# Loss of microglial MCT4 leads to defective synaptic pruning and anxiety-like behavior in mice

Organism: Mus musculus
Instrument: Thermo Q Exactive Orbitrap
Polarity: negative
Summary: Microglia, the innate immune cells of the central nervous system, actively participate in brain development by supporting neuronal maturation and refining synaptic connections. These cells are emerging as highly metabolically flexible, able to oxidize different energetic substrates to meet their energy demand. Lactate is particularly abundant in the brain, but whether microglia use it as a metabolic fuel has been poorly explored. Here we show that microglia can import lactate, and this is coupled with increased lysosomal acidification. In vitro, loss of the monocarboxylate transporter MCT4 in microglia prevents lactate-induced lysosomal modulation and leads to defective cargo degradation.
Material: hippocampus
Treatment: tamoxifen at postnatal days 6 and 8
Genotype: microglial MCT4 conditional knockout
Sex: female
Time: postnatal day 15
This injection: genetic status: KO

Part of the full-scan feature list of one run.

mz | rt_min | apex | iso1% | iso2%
357.247 | 2.01 | 9.0e3 | - | -
125.899 | 2.01 | 8.6e3 | - | -
285.207 | 2.01 | 6.7e3 | - | -
489.147 | 2.01 | 6.6e3 | - | -
209.118 | 2.01 | 3.9e3 | - | -
742.539 | 2.01 | 3.2e3 | - | -
161.913 | 2.01 | 2.8e3 | - | -
385.153 | 2.01 | 2.6e3 | - | -
241.056 | 2.02 | 3.8e4 | - | -
372.140 | 2.02 | 8.9e3 | - | -
419.283 | 2.02 | 7.4e3 | - | -
435.278 | 2.02 | 6.4e3 | - | -
439.183 | 2.02 | 5.0e3 | - | -
137.890 | 2.02 | 4.4e3 | - | -
393.312 | 2.02 | 3.6e3 | - | -
801.940 | 2.02 | 3.5e3 | - | -
837.544 | 2.02 | 3.1e3 | - | -
240.058 | 2.02 | 5.0e4 | - | -
580.361 | 2.05 | 1.3e4 | - | -
169.122 | 2.05 | 7.5e3 | - | -
566.346 | 2.05 | 5.2e3 | - | -
311.223 | 2.05 | 4.8e3 | - | -
794.571 | 2.05 | 3.1e3 | - | -
191.107 | 2.07 | 8.3e3 | - | -
868.519 | 2.07 | 8.0e3 | - | -
747.517 | 2.07 | 6.0e3 | - | -
473.218 | 2.08 | 4.6e4 | - | -
855.503 | 2.08 | 1.1e4 | 60 | -
843.514 | 2.08 | 8.2e3 | - | -
90.008 | 2.08 | 6.8e4 | - | -
108.019 | 2.08 | 4.2e4 | - | -
93.008 | 2.08 | 3.7e4 | - | -
116.024 | 2.08 | 3.1e4 | - | -
211.133 | 2.08 | 2.6e4 | - | -
94.003 | 2.08 | 1.7e4 | - | -
255.196 | 2.08 | 8.2e3 | - | -
125.899 | 2.08 | 6.2e3 | - | -
509.261 | 2.08 | 5.3e3 | - | -
768.547 | 2.08 | 3.6e3 | - | -
411.169 | 2.09 | 3.2e4 | 23 | -
